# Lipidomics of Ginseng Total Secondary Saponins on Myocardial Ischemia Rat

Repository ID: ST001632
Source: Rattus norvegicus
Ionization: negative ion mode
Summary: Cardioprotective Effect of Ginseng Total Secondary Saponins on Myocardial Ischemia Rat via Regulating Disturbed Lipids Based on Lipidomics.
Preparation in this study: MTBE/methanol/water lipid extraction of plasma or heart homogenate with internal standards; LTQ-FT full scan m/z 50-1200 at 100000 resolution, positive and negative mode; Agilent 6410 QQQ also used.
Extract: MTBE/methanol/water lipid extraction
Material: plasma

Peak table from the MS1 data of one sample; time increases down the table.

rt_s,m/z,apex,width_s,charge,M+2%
818,859.411,5.2e3,5,2,-
818,860.122,4.9e3,6,2,-
818,859.985,4.8e3,7,2,-
818,860.010,4.6e3,7,2,-
818,860.052,4.5e3,7,2,-
818,861.048,4.5e3,5,-,-
818,860.021,4.3e3,8,2,-
818,859.385,4.3e3,6,2,-
818,860.965,4.3e3,7,-,-
818,860.068,4.3e3,6,2,-
818,859.104,3.7e3,7,3,-
818,859.064,3.5e3,4,3,-
818,859.251,3.5e3,4,-,-
818,859.326,3.4e3,8,-,-
818,860.240,3.4e3,7,3,-
818,725.510,3.3e3,14,-,-
818,860.355,3.2e3,8,2,-
818,860.098,3.2e3,5,-,-
818,860.464,3.2e3,7,3,-
818,860.221,3.2e3,6,3,-
818,859.191,3.1e3,6,-,-
818,860.085,3.0e3,6,3,-
818,856.594,2.9e3,11,-,-
818,857.200,2.7e3,11,-,-
818,858.809,2.3e3,9,-,-
818,858.958,2.3e3,7,3,-
819,705.615,9.1e3,4,-,-
819,656.576,8.9e3,4,-,-
819,1011.640,5.8e3,8,-,-
819,859.305,4.4e3,8,-,-
819,911.653,4.4e3,7,-,-
819,860.326,3.7e3,7,2,-
819,860.534,3.4e3,7,3,-
819,859.276,3.2e3,5,-,-
819,860.974,3.2e3,7,-,-
820,985.638,1.0e4,10,-,-
820,734.593,9.9e3,6,-,-
820,933.624,3.5e3,7,-,-
820,858.922,3.2e3,7,3,-
820,717.477,2.8e3,11,-,-
820,861.038,2.8e3,5,3,-
820,858.551,2.5e3,10,3,-
820,718.637,2.4e3,7,-,-
820,927.725,2.3e3,9,-,-
820,861.381,2.0e3,6,-,-
821,882.704,6.3e3,6,-,-
821,728.642,6.1e3,12,-,-
821,907.622,4.5e3,7,-,-
821,1027.134,2.3e3,9,-,-
821,1024.738,2.1e3,5,-,-
821,871.554,1.6e3,23,-,-
822,512.627,1.4e4,5,2,-
822,873.680,9.6e3,4,1,-
822,1064.265,8.4e3,6,1,75
822,1015.226,5.9e3,5,1,105
822,847.662,5.1e3,5,-,-
822,1063.654,4.2e3,7,-,-
822,920.650,2.5e3,7,-,-
822,1027.299,1.7e3,4,-,-
823,1093.243,1.2e4,4,1,68
823,771.640,8.9e3,5,-,-
823,885.551,3.9e3,19,1,-
823,748.571,2.1e3,19,-,-
823,690.509,2.0e3,45,-,-
823,1026.397,2.0e3,5,-,-
823,830.564,1.7e3,44,-,-
823,899.586,1.6e3,9,-,-
824,874.555,1.4e3,10,-,-
825,984.745,4.6e3,7,1,-
826,861.713,1.4e4,6,1,24
826,912.719,8.7e3,9,1,-
826,948.658,4.1e3,6,-,-
826,627.410,3.2e3,19,-,-
826,873.438,1.6e3,4,3,-
827,931.667,1.3e4,9,1,31
827,958.688,8.1e3,5,1,-
827,999.655,5.1e3,5,-,-
827,436.859,5.1e3,5,2,-
827,751.659,5.0e3,8,-,-
827,1010.760,4.9e3,3,-,-
827,1025.656,2.7e3,5,-,-
827,873.979,1.4e3,5,-,-
828,1009.683,1.1e4,9,1,-
828,702.618,9.4e3,5,1,-
828,729.637,7.8e3,7,1,-
828,780.635,7.6e3,8,1,-
828,738.662,7.0e3,6,1,-
828,957.670,6.5e3,8,1,-
828,1026.675,2.4e3,5,-,-
828,716.555,1.4e3,14,-,-
828,713.441,1.2e3,5,-,-
829,774.624,2.9e3,7,-,-
829,902.731,2.2e3,9,-,-
829,634.615,2.1e3,4,-,-
829,745.427,2.1e3,7,-,-
829,568.363,1.8e3,13,-,-
829,693.598,1.6e3,5,-,-
830,719.632,1.4e4,7,1,-
830,938.693,4.4e3,5,1,-
830,832.612,1.7e3,10,-,-
830,874.530,8.5e2,7,-,-
831,828.555,9.8e3,44,-,-
831,1033.751,3.7e3,7,-,-
831,1002.756,3.6e3,5,-,-
831,742.658,2.5e3,7,-,-
831,966.663,1.8e3,9,-,-
832,966.718,2.6e3,5,-,-
832,716.567,1.2e3,14,-,-
832,716.543,1.1e3,21,-,-
833,916.703,6.8e3,8,1,-
833,978.756,3.5e3,7,-,-
833,780.524,3.0e3,17,-,-
833,890.682,2.9e3,9,-,-
833,894.548,2.0e3,11,-,-
833,736.480,1.5e3,15,-,-
835,965.197,4.0e3,7,-,-
835,853.503,2.1e3,7,-,-
836,831.597,7.9e3,55,1,-
836,801.502,5.1e3,60,-,-
836,719.533,2.4e3,28,-,-
836,943.723,1.7e3,4,-,-
836,871.585,1.2e3,10,-,-
837,741.497,1.4e4,47,1,-
837,960.745,1.2e4,7,1,-
837,1009.751,4.6e3,5,-,-
837,762.522,4.2e3,13,-,-
837,683.640,2.5e3,7,-,-
837,505.333,2.4e3,23,-,-
837,804.565,1.9e3,47,-,-
838,986.761,7.5e3,9,1,-
838,794.651,4.5e3,7,-,-
838,716.634,3.4e3,7,1,-
838,743.653,2.9e3,4,-,-
838,855.580,2.3e3,9,-,-
839,788.640,4.4e3,5,-,-
839,744.424,3.6e3,27,-,-
839,792.495,2.0e3,26,-,-
839,805.411,1.6e3,11,-,-
839,752.678,1.6e3,5,-,-
839,713.442,1.1e3,5,-,-
840,955.713,8.8e3,9,1,-
840,710.623,5.1e3,10,-,-
840,877.697,4.5e3,9,1,-
840,737.643,3.9e3,7,-,-
840,904.715,3.5e3,8,-,-
840,719.488,1.2e3,8,-,-
841,830.612,1.0e4,8,1,-
841,707.614,9.7e3,7,1,-
841,942.816,7.3e3,7,1,-
841,776.544,6.6e3,7,1,-
841,738.663,4.7e3,7,1,-
841,778.598,4.7e3,5,-,-
841,820.584,3.8e3,5,-,-
841,742.567,3.5e3,8,-,-
841,779.614,3.3e3,7,1,-
841,769.585,2.9e3,5,-,-
841,792.534,1.8e3,9,-,-
841,721.636,1.5e3,5,-,-
841,694.346,1.2e3,5,2,-
841,695.098,9.1e2,8,-,-
841,694.362,8.8e2,5,-,-
842,752.596,1.1e4,8,1,26
842,648.631,8.1e3,7,1,-
842,828.502,4.0e3,26,-,-
842,694.374,9.1e2,4,-,-
843,884.721,5.2e3,8,1,-
843,789.644,2.5e3,10,-,-
843,756.673,2.3e3,8,-,-
843,747.484,1.5e3,19,-,-
844,1012.779,4.3e3,7,1,-
844,888.701,1.5e3,11,-,-
844,752.501,1.1e3,8,-,-
844,763.587,9.0e2,7,-,-
845,1026.167,1.7e3,10,-,-
847,804.579,4.1e3,38,-,-
847,800.487,1.6e3,23,-,-
847,837.569,1.5e3,17,-,-
847,716.560,1.1e3,15,-,-
848,1167.264,1.3e4,4,1,82
848,1139.286,7.2e3,4,1,-
848,1138.285,5.8e3,5,-,-
848,697.656,4.9e3,7,-,-
848,549.637,4.3e3,5,2,-
848,836.566,1.6e3,50,-,-
848,1101.341,1.5e3,5,-,-
848,850.484,1.4e3,26,-,-
849,1089.246,7.1e3,5,1,100
850,786.519,2.1e3,9,-,-
850,745.485,1.4e3,10,-,-
851,803.565,9.7e3,101,-,-
851,766.693,1.8e3,4,-,-
851,568.362,1.3e3,12,-,-
851,801.542,1.2e3,30,-,-
851,1102.430,1.2e3,5,-,-
852,747.662,4.9e3,7,1,-
852,611.377,3.7e3,31,-,-
852,810.515,1.4e3,4,-,-
852,844.566,9.5e2,7,-,-
852,716.578,9.5e2,14,-,-
853,965.198,7.4e3,7,1,67
